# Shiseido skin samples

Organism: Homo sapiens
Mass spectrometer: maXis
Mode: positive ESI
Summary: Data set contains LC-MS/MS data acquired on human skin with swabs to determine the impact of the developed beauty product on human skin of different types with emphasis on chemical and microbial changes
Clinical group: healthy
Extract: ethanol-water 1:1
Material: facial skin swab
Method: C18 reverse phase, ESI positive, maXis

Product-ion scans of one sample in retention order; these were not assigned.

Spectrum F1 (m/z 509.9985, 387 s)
BEGIN PEAKS
80.0553:305
89.0606:421
105.0698:201
117.0940:176
170.9707:190
189.0446:184
229.9203:178
233.0698:174
262.8701:165
317.8550:165
321.9232:169
335.0681:153
337.1963:157
339.9351:201
348.9896:148
364.2204:165
379.1819:155
381.8722:205
404.4803:150
420.0913:188
429.3387:161
431.9438:197
436.7757:178
438.7778:214
439.4952:225
451.5472:197
457.3419:225
459.2979:153
487.3033:186
490.1461:155
498.5062:303
499.1401:146
500.5999:157
507.5003:1000
507.8157:252
508.3251:193
END PEAKS

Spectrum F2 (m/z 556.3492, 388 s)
BEGIN PEAKS
89.0656:101
125.1433:59
215.0551:65
217.1952:44
228.2015:40
233.0750:59
251.0763:53
257.2480:52
272.8769:51
283.1801:64
309.9152:63
314.8785:74
320.1828:71
333.1933:67
354.8675:56
359.2022:49
368.1017:97
397.8488:66
422.2205:47
438.7782:41
456.7856:56
458.3202:66
468.3737:73
489.3096:48
499.2918:56
500.2989:46
506.7824:107
522.6829:73
529.9650:59
532.2899:42
532.7928:66
553.3404:44
553.8389:60
553.8749:100
554.3172:54
556.3525:1000
END PEAKS

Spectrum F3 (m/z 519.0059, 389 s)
BEGIN PEAKS
85.0883:126
111.1166:156
133.0854:127
163.0304:148
212.0976:129
219.0521:117
231.0544:240
233.0704:132
247.9350:300
251.2052:159
263.0609:137
308.8659:146
341.9348:140
386.4747:120
395.4769:164
403.7259:169
426.2812:148
432.7650:143
433.4960:117
437.1561:117
442.4878:269
451.9959:136
458.3309:143
466.2807:133
481.9463:151
487.2937:190
498.2916:426
498.4927:252
498.8005:200
499.4818:140
507.5018:1000
507.9955:329
516.3273:152
516.5033:368
517.0764:145
517.3620:142
END PEAKS

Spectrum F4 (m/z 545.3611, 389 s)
BEGIN PEAKS
127.0798:143
133.0872:144
187.1517:195
196.0885:155
197.1330:193
207.0542:268
227.1978:1000
228.2022:202
229.2055:172
233.0658:280
277.0899:223
315.8693:209
329.8846:153
333.1813:223
339.1340:141
390.3617:223
410.2531:156
411.8641:143
418.8612:150
426.8415:144
447.3287:200
476.7735:156
482.9557:141
484.7813:150
502.3104:156
512.3176:151
512.3632:181
515.3453:167
519.0097:148
520.3123:758
520.7988:423
521.3038:165
523.8120:181
539.3053:155
542.2872:141
542.8474:144
END PEAKS

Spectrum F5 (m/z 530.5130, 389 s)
BEGIN PEAKS
130.0769:210
133.0844:246
162.1432:146
220.9367:210
229.9204:169
232.9384:303
251.0799:162
259.0867:172
276.1151:191
294.7122:229
306.8656:222
308.9063:236
330.9742:191
336.2772:220
368.8903:224
379.8051:241
405.8546:172
419.8116:253
424.4801:224
428.7610:167
442.4823:186
453.7793:146
473.1899:146
492.7829:317
494.8264:155
498.4956:611
507.4936:1000
507.9759:174
508.0107:217
510.0011:193
520.4064:229
523.3470:193
526.9326:167
END PEAKS

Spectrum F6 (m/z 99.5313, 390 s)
BEGIN PEAKS
79.0197:213
88.0242:883
91.0262:373
97.0288:1000
END PEAKS

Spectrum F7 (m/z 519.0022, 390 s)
BEGIN PEAKS
107.0764:160
131.1314:247
133.0970:151
189.9831:151
207.0504:216
227.9294:195
229.9315:160
233.0676:137
250.9056:245
262.1313:218
268.9249:187
277.0924:228
284.0816:156
313.1814:208
321.9271:133
337.8831:241
395.4866:176
395.8981:147
417.3023:205
433.5048:197
442.4669:187
451.4672:149
454.8943:143
474.9373:199
487.2993:301
487.3305:253
494.7445:145
498.2884:855
498.4900:417
498.7870:203
500.8036:149
502.8110:291
507.5027:486
516.3117:158
517.3721:1000
517.4517:292
END PEAKS

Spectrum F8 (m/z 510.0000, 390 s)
BEGIN PEAKS
89.0579:473
95.0091:609
133.0834:686
154.9941:441
177.1228:286
233.0641:477
243.0500:527
246.9211:400
247.9235:296
265.9446:336
302.1760:309
311.3323:482
322.8893:409
324.3218:323
327.1961:632
341.9265:450
350.8402:527
352.7837:514
410.7937:377
433.8560:468
438.4740:541
439.9952:332
442.9625:300
452.7650:273
454.7742:305
462.1993:309
463.2408:404
474.8565:386
480.3433:418
480.4683:341
482.4301:518
498.4916:1000
507.5097:932
507.8195:414
END PEAKS

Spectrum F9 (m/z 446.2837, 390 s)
BEGIN PEAKS
85.1054:32
89.0601:77
102.0667:59
133.0867:30
173.0821:38
184.0779:59
204.9474:40
216.9345:30
226.8884:37
236.9264:31
257.2427:36
262.9122:29
275.1516:35
278.1060:31
282.8864:36
299.1417:51
311.1899:46
333.8341:49
351.2058:47
354.0482:34
367.8331:34
375.1938:31
377.2029:29
380.8463:37
392.1903:42
410.8340:37
411.3947:44
420.7911:59
429.8447:28
433.4423:59
435.4537:44
443.2734:45
443.7930:69
444.2817:121
444.7731:31
446.2816:1000
END PEAKS

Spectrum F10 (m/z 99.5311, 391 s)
BEGIN PEAKS
79.0196:562
88.0223:1000
91.0296:271
96.9418:123
97.0278:739
END PEAKS

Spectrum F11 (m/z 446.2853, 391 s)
BEGIN PEAKS
89.0608:57
133.0843:38
177.1161:36
198.0828:36
210.1557:24
232.9447:36
253.8896:34
271.0859:27
271.1310:45
271.9272:20
277.0013:21
280.9375:29
294.1411:29
308.3142:29
325.2043:33
353.2086:58
356.2539:21
356.7856:23
367.1792:25
377.8220:27
389.8583:18
392.8213:23
398.4565:26
399.8319:34
426.0462:29
436.8577:50
437.3571:33
437.8576:19
443.7776:141
444.2843:55
444.7628:21
446.2850:1000
END PEAKS

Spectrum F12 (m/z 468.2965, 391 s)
BEGIN PEAKS
117.0883:74
181.0336:94
189.0437:124
201.0449:98
208.0627:89
257.2420:98
261.1302:66
267.0094:90
283.1725:72
291.9058:116
294.3222:154
322.8665:52
325.8444:87
348.1548:66
350.3921:74
353.8715:168
373.2104:63
412.2409:106
428.8544:64
433.4935:118
434.8286:74
446.8462:59
446.9119:72
448.5421:78
448.9992:61
451.1272:63
458.3134:76
465.2865:379
465.3265:124
465.7839:65
465.9391:143
466.2812:89
468.3016:1000
END PEAKS

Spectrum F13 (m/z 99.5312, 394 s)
BEGIN PEAKS
77.9996:147
88.0232:1000
97.0286:579
98.0294:145
END PEAKS

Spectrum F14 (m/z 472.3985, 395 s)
BEGIN PEAKS
171.1400:541
171.1690:55
172.1427:62
173.0792:30
200.1707:36
222.9714:24
227.1995:554
228.2000:190
235.0057:32
239.2383:28
249.8212:24
281.8920:46
285.8328:41
302.2627:22
317.6978:36
331.2021:34
340.1931:35
342.8622:34
354.8453:24
356.3897:26
365.2149:26
398.9294:19
408.3340:35
416.8548:24
422.0056:56
434.1936:20
444.9879:36
451.2043:52
452.2325:21
456.2100:104
461.9808:41
468.4986:34
470.0085:40
470.2834:35
470.7834:44
472.3997:1000
END PEAKS

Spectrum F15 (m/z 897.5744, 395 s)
BEGIN PEAKS
174.0290:5
196.0845:8
227.2009:6
330.2018:5
377.8049:6
415.1898:6
482.3036:8
550.8058:9
629.0916:5
650.3395:5
669.7035:6
694.9427:6
697.4030:31
704.2172:7
707.1843:6
730.7222:8
740.0028:6
745.4212:8
757.1774:5
770.8572:8
809.5519:6
832.4351:5
857.2343:8
872.3273:6
872.4470:8
892.1547:5
893.6233:7
894.6158:12
897.5757:1000
END PEAKS

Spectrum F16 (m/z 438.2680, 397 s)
BEGIN PEAKS
109.1013:41
137.1311:56
157.0851:62
202.1057:35
209.9674:38
227.0815:43
227.1973:122
228.2088:36
235.0809:39
262.1871:54
277.8629:46
293.2055:48
296.8253:46
308.9085:67
310.9011:36
321.1207:34
323.8917:66
331.1826:59
333.2306:66
341.3841:54
367.8874:45
380.3895:56
388.8370:45
391.1935:36
400.3671:36
401.0540:41
407.3331:36
413.1921:52
413.9946:61
421.3189:42
429.3456:63
433.1926:33
434.1902:34
435.2535:45
435.7535:91
438.2706:1000
END PEAKS

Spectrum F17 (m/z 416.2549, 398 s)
BEGIN PEAKS
97.1028:48
105.0667:53
124.1204:58
159.0679:66
183.1723:55
207.0561:38
227.1931:60
230.2046:45
233.0670:42
269.1473:33
285.1116:35
298.2269:49
299.9057:30
311.8748:49
313.6634:60
320.8781:49
322.6584:83
323.2105:38
355.8328:49
368.8763:42
370.8041:45
372.2043:44
386.8930:62
392.1562:46
396.8613:45
397.2182:41
398.3204:33
398.8487:76
407.7137:38
413.2396:67
413.7406:232
414.2451:131
414.3268:50
416.2573:1000
END PEAKS

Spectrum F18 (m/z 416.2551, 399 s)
BEGIN PEAKS
123.1160:348
227.2041:1000
229.2059:320
237.0610:281
284.8751:415
290.2086:387
297.2098:332
302.8630:115
305.8370:273
312.1924:324
313.3458:336
319.0150:375
322.6764:431
336.7948:407
350.8675:182
371.2048:182
372.8502:257
387.2116:285
401.2137:538
404.9303:383
405.2677:229
413.1747:265
413.2362:142
414.2195:178
416.2543:972
END PEAKS

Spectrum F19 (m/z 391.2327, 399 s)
BEGIN PEAKS
159.0690:38
161.0626:106
181.0829:46
182.0894:33
183.1733:49
203.0617:43
203.0922:91
221.0668:36
225.1030:129
227.1998:184
228.2058:129
233.0671:95
234.0746:49
247.0839:41
247.1214:37
255.0751:36
265.0959:33
269.1379:42
277.0963:71
291.1595:90
300.1512:32
303.1796:36
305.8415:46
310.9009:48
313.2195:42
318.8272:38
321.1176:46
335.1333:47
341.8858:55
343.0551:46
344.2143:36
345.0569:34
355.8944:37
368.2183:69
387.1618:46
391.2356:1000
END PEAKS

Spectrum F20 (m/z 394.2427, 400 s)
BEGIN PEAKS
189.1065:480
213.1093:464
229.1964:392
252.1643:832
255.1677:136
265.1513:576
283.8967:984
289.2005:768
290.8948:448
297.2056:272
298.1817:856
309.3493:592
315.1763:592
315.2115:752
321.8467:512
330.3892:792
331.2260:1000
332.2127:560
333.2311:792
336.2381:816
344.0303:536
367.8511:728
367.9722:192
368.3537:504
376.0760:120
376.8840:128
391.7323:672
392.2271:424
394.2446:816
END PEAKS

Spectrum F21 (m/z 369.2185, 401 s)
BEGIN PEAKS
95.0132:97
107.0888:96
159.0324:96
163.9661:96
184.9330:65
195.0355:78
202.9501:154
212.0982:119
227.1877:91
234.1780:69
247.0837:190
249.8202:95
251.0862:83
251.1374:90
251.9309:87
256.1273:116
263.0741:153
269.1272:126
271.9235:106
277.0949:91
287.2254:59
302.1028:74
309.8940:132
321.1169:90
322.1240:60
324.3157:126
325.3303:114
327.9131:74
329.8900:107
336.2163:112
344.2489:74
350.8718:76
351.2214:58
352.9007:84
366.8682:83
369.2234:1000
END PEAKS

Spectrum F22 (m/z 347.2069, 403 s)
BEGIN PEAKS
131.9205:35
159.0646:196
173.1307:138
181.1722:61
181.2003:61
191.0781:158
194.9111:221
201.0437:95
221.0298:74
227.1948:289
233.0700:391
235.2045:145
249.0179:93
249.9233:144
250.9003:124
262.9087:123
265.0918:175
270.9247:144
277.0946:107
289.9072:112
299.9030:186
302.0819:128
304.1788:23
307.8920:133
308.9061:110
309.8998:30
320.8956:109
323.0517:182
325.8829:117
328.8767:165
329.3759:128
330.3753:158
331.3091:159
343.7455:68
345.1844:131
347.2074:1000
END PEAKS

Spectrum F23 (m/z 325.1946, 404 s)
BEGIN PEAKS
133.0491:185
159.0653:245
189.0445:190
203.0961:192
207.0542:195
221.0672:147
227.1983:475
228.2064:168
233.0644:138
234.1033:179
235.8272:27
251.0713:104
254.8685:102
261.0783:181
269.1397:59
277.0998:484
278.9375:100
279.8925:91
291.1120:140
304.1088:111
307.2699:84
308.8965:254
323.2686:545
325.1909:1000
END PEAKS

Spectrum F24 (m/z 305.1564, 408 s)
BEGIN PEAKS
167.0732:71
171.0121:76
240.9001:73
257.2296:42
261.2157:17
270.8859:46
288.9357:14
289.3372:14
305.1542:1000
END PEAKS

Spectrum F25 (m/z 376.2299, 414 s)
BEGIN PEAKS
121.1023:513
174.0768:417
185.9008:233
189.0726:396
196.0813:600
240.9188:300
245.0663:275
246.0709:296
288.9222:367
305.8398:300
327.8596:513
327.8805:363
329.1889:275
338.3773:317
340.3876:400
352.1635:379
374.2800:438
376.2288:1000
END PEAKS

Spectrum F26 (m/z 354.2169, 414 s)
BEGIN PEAKS
149.0147:419
187.0288:323
189.0404:313
196.0828:571
204.0804:510
229.1372:500
236.9008:429
245.2228:631
255.2288:71
256.2421:359
263.0860:343
277.0967:252
279.8868:460
288.9221:525
295.8776:510
309.8987:323
310.8992:399
313.2891:283
331.2896:384
332.2004:167
338.3068:439
354.2163:1000
END PEAKS

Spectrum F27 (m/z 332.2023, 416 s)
BEGIN PEAKS
113.0793:211
141.1045:156
174.0764:314
189.0466:55
242.9185:41
256.2346:213
263.9706:158
266.1683:199
299.9045:182
303.1114:185
308.1013:151
308.9048:477
312.9073:108
313.2926:127
319.1854:177
320.8718:130
332.2036:1000
END PEAKS

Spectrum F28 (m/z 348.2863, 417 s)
BEGIN PEAKS
272.8804:29
285.1711:34
290.9042:32
293.8588:36
299.9153:35
302.2217:24
302.8973:27
303.1823:89
308.0912:34
323.3978:43
329.8908:31
331.1788:31
331.3020:84
337.9681:9
338.2945:16
343.9705:13
348.2854:1000
END PEAKS

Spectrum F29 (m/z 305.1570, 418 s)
BEGIN PEAKS
207.1207:51
223.1638:56
261.0725:46
263.0738:21
267.1707:72
268.1601:33
270.9251:32
285.1714:80
303.1439:31
303.1849:311
305.1582:1000
END PEAKS

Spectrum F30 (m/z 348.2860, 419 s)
BEGIN PEAKS
141.0912:493
183.0670:646
217.7613:133
232.9348:567
243.8763:653
255.8770:646
267.1556:347
270.8833:633
271.9236:633
277.8598:666
290.8975:373
294.2431:633
303.1865:1000
312.8786:473
313.8736:73
329.2710:400
330.9271:347
345.1277:467
END PEAKS

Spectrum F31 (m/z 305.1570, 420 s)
BEGIN PEAKS
185.0602:78
192.9420:32
214.2334:89
222.8804:67
244.1991:8
263.8843:57
267.2129:43
290.1285:46
296.1707:97
303.1470:52
305.1582:1000
END PEAKS

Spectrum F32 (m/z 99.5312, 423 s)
BEGIN PEAKS
79.0191:325
88.0241:1000
91.0283:322
97.0258:361
END PEAKS

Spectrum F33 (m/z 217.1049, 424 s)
BEGIN PEAKS
157.9308:63
174.9693:104
195.1139:73
200.9297:93
217.1030:1000
END PEAKS

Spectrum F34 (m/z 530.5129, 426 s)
BEGIN PEAKS
89.0616:329
103.0766:383
218.8861:549
251.0781:509
254.9114:406
255.2352:478
271.9282:549
277.0964:324
290.9577:491
311.3016:446
318.1772:360
333.1786:374
343.3870:522
359.1862:514
377.2231:347
396.8441:311
414.2093:491
424.8388:356
431.9476:320
442.8493:311
457.8589:671
464.8122:342
479.7509:306
485.5228:356
498.4871:725
498.6550:469
498.9891:500
502.3149:410
507.4868:293
508.5002:549
511.6847:446
513.2667:306
518.9918:378
521.7885:360
527.3488:1000
527.8638:450
END PEAKS

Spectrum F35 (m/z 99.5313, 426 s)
BEGIN PEAKS
88.0230:270
88.2389:60
88.9873:66
90.5249:776
97.0269:645
97.2776:46
99.5317:1000
END PEAKS

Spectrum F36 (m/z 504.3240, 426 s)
BEGIN PEAKS
133.0869:57
163.1051:50
166.0941:62
177.1186:53
187.0229:57
187.0937:51
188.1083:74
191.1307:67
227.2035:57
251.0764:53
252.0817:54
252.8607:101
254.8744:62
255.2317:314
256.2261:50
260.9208:79
290.1654:60
294.3642:98
294.8797:56
304.8818:93
311.2888:74
351.2811:47
351.3687:49
382.8514:52
390.3702:129
395.2352:73
440.8388:50
452.8053:44
466.9433:65
479.2510:55
498.4899:82
501.4459:62
501.8148:94
504.3221:1000
END PEAKS

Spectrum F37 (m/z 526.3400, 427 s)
BEGIN PEAKS
133.0858:146
149.1384:118
161.0956:166
210.1167:137
231.0600:163
232.1315:192
233.0731:188
247.9235:141
253.1851:154
255.2307:203
256.2636:175
261.1012:116
273.1738:154
277.9093:132
287.1812:165
304.0985:213
321.1244:123
333.1737:152
350.8613:253
350.9012:125
411.2141:163
427.3542:127
453.0095:116
461.8084:125
468.2786:141
470.3281:237
477.2982:114
488.8181:121
502.7756:141
507.4846:150
507.5364:197
523.3276:148
523.8223:161
524.8350:136
526.3383:1000
END PEAKS

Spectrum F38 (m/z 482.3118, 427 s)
BEGIN PEAKS
85.0985:75
129.1550:57
174.0700:52
182.0671:60
189.0465:59
207.1354:42
232.9352:70
235.0018:54
243.1217:42
271.2022:76
283.1737:46
290.2102:103
330.3072:40
333.1826:27
349.3553:50
354.8841:50
391.1915:57
399.3654:70
437.3151:40
443.1628:30
454.0500:28
466.8701:50
472.3144:42
479.3129:135
479.7909:123
480.2445:58
480.3047:153
480.3517:32
482.3120:1000
END PEAKS

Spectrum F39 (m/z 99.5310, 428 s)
BEGIN PEAKS
88.0241:884
91.0313:321
97.0144:486
97.0287:1000
END PEAKS

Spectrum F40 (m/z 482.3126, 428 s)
BEGIN PEAKS
103.0735:85
134.1041:76
139.1017:66
171.1164:98
177.1081:96
185.0484:76
207.0610:92
207.1718:97
222.1096:61
228.2335:56
232.1293:103
233.1614:66
255.2273:240
256.2368:62
269.9819:55
274.8510:85
320.8890:62
341.2373:61
352.8285:66
360.8454:56
375.1904:55
377.1917:58
390.8421:62
417.1363:57
420.2235:78
438.9826:68
449.3226:78
449.8017:110
458.8133:55
463.0284:88
470.8604:62
479.3074:111
479.7955:105
479.8166:102
480.3011:111
482.3169:1000
END PEAKS
